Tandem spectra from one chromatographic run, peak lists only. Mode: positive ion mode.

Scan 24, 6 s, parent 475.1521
strong (>30%): 213.052 289.091
medium (5-30%): 96.919 104.943 112.893 164.910 180.900 242.857 343.989 357.162 363.162 363.203 419.245

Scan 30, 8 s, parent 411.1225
strong (>30%): 121.033 317.075 317.095
medium (5-30%): 57.067 91.052 95.084 99.074 109.101 139.910 175.113 180.896 204.195 327.071 348.080 348.321 353.153 368.117 369.153 393.142

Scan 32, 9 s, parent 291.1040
strong (>30%): 121.027 197.059
medium (5-30%): 105.030 77.035 143.973 213.052 243.256 57.029 59.047 81.068 85.066 91.056 95.081 105.047 116.052 150.069 161.044 164.923 181.076 185.970 213.041 213.064 232.153 232.162 245.114 261.099 273.262

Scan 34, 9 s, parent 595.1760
strong (>30%): 595.170
medium (5-30%): 121.026 213.048 409.104 409.124
weak (<5%): 184.899 213.076 355.073 501.143 577.129 577.183

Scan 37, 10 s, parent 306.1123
strong (>30%): 120.049 170.073 213.060 289.081 57.070 80.953 168.986 171.147 184.891 289.098
medium (5-30%): 67.051 81.068 93.066 107.042 145.100 157.064 168.977 169.065 169.978 170.062 170.084 171.128 184.868 213.037 278.066 288.229 289.241

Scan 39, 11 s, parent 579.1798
strong (>30%): 579.183
medium (5-30%): 475.015 147.065 301.124 400.979 459.174 561.122

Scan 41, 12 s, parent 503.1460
strong (>30%): 503.149
medium (5-30%): 121.030 281.055 409.104 409.132 147.063
weak (<5%): 80.944 96.916 96.929 133.078 147.075 208.925 226.007 281.062 317.082 341.009 381.120 408.110 415.023 415.046 485.200

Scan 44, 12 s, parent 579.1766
strong (>30%): 579.177 579.227 579.545
medium (5-30%): 579.255 579.512 579.072 579.129 579.559

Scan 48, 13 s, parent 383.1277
strong (>30%): 121.030 383.123 289.091 96.920 213.062
medium (5-30%): 80.942 80.949 119.089 197.046 46.062 67.051 81.066 87.042 97.106 113.053 121.095 123.943 145.058 196.862 197.057 212.847 263.094 289.060 295.240 323.093 365.061

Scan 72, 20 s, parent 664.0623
strong (>30%): 664.056
medium (5-30%): 608.383 608.404 327.069 552.329

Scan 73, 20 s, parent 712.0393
strong (>30%): 712.029 712.000 712.078 712.236
medium (5-30%): 712.157

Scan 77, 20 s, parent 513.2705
strong (>30%): 457.207 307.108 379.156 457.234

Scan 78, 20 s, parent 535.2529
strong (>30%): 329.082

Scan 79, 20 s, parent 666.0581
strong (>30%): 666.057
medium (5-30%): 501.036
weak (<5%): 514.082 374.997 494.033 262.058 263.048 356.990 357.035 358.986 359.005 494.055 496.006 500.061 509.013 509.035 510.053 514.050 649.089 663.962 664.009 664.027

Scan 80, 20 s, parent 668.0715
strong (>30%): 668.071 516.066 359.005 496.013 511.006
medium (5-30%): 374.995 503.048 651.041 156.049 622.088 651.081 293.099 502.036 512.038 121.012 344.993 345.988 497.011 524.003 524.026 622.112 650.045 666.046
weak (<5%): 121.023 130.055 142.032 156.035 217.062

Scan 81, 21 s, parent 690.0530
strong (>30%): 690.060 435.093 503.060 525.020 525.059 668.053

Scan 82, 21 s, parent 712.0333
strong (>30%): 712.037 712.138

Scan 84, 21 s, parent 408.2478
strong (>30%): 89.056 133.086 149.021

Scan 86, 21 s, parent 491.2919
strong (>30%): 379.156 323.098 435.236 149.095
medium (5-30%): 57.073 491.295 205.150 205.164 267.045 271.113 205.180 267.027 271.099
weak (<5%): 91.059 109.062 121.055 121.100 135.079 286.128 323.141 435.166

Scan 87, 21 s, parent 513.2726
strong (>30%): 513.279
medium (5-30%): 307.093 457.207
weak (<5%): 379.167 435.222 457.252 495.265

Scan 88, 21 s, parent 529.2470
strong (>30%): 529.253 513.247

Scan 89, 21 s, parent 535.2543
strong (>30%): 329.095 329.110
medium (5-30%): 206.161

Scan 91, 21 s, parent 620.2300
strong (>30%): 535.267 535.286 535.221 557.247

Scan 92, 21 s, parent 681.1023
strong (>30%): 681.104
medium (5-30%): 516.088 635.095 664.100

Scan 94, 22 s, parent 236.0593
strong (>30%): 57.074

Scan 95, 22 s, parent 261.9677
strong (>30%): 116.052 88.019
medium (5-30%): 202.052 214.214

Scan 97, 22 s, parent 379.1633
strong (>30%): 267.033 267.045 323.093

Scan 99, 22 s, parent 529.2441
strong (>30%): 435.219

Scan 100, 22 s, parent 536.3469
strong (>30%): 281.057 147.060
medium (5-30%): 73.048 221.086 379.167 415.034 435.231 491.276 46.065 221.095 297.087 326.962 329.074 341.009 415.046 435.187 503.073

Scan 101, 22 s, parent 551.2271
strong (>30%): 551.223 345.069
medium (5-30%): 345.045

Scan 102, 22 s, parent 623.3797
strong (>30%): 511.247 511.272 567.334

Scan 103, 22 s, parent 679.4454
strong (>30%): 623.368 623.399 567.310 567.337 623.343

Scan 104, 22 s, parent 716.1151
strong (>30%): 672.127 672.171 698.208

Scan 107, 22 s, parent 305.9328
strong (>30%): 46.061 116.045 225.979

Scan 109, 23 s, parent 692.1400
strong (>30%): 371.043

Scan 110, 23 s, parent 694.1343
strong (>30%): 694.126
weak (<5%): 373.038 419.072 578.149 650.138 691.951 691.992 399.152 445.054 468.191 483.184 546.115 606.135 632.102 632.134 650.188

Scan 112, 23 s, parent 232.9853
strong (>30%): 162.093 161.087 147.070
medium (5-30%): 72.043 93.071 133.079 134.094 146.054 177.110 188.051

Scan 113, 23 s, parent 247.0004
strong (>30%): 136.064
medium (5-30%): 85.946 131.090

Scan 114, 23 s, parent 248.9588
strong (>30%): 72.046 88.019 100.073 116.054 57.064 81.068 88.025 124.082 188.049

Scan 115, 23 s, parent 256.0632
strong (>30%): 46.066 57.067 72.044 89.055 175.049

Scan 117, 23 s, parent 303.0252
strong (>30%): 69.069 89.057

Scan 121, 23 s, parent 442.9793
strong (>30%): 232.989 232.972
medium (5-30%): 233.015

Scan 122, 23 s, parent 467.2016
strong (>30%): 355.078 198.966

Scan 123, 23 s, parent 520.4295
strong (>30%): 363.170 46.064 419.233 473.429
medium (5-30%): 133.089 177.114 307.098 311.133 363.141 419.271 475.281 475.302

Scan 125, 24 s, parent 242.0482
strong (>30%): 91.055 154.037

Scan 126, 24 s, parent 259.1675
strong (>30%): 57.067 101.054 188.080 203.100

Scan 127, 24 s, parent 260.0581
strong (>30%): 196.047 154.028 127.024 173.027
medium (5-30%): 84.978 127.013 43.016 79.051 126.033 156.046 198.041

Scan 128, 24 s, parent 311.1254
strong (>30%): 142.933 83.082 101.053 136.049

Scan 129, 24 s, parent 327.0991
strong (>30%): 98.983
medium (5-30%): 215.021 67.053 77.035 81.064 89.052 89.063 152.064 153.072 215.040 233.041 233.054 251.036 281.088

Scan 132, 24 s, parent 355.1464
strong (>30%): 261.015
medium (5-30%): 273.091 153.001 274.102 197.055 180.052 181.053 337.060
weak (<5%): 109.026 141.078 169.065 180.062 245.109 255.080 269.012 271.067 107.063 141.059 152.061 153.060 187.010 197.079 216.030 229.027 235.053 243.013 245.090 256.089

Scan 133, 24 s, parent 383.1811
strong (>30%): 121.024 383.186 59.058 107.066 142.931 229.155

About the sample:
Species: Homo sapiens
Acquired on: ABI Sciex 6600 TripleTOF
Material: Cultured cells
Genotype: circLARP2 knockout
Strain: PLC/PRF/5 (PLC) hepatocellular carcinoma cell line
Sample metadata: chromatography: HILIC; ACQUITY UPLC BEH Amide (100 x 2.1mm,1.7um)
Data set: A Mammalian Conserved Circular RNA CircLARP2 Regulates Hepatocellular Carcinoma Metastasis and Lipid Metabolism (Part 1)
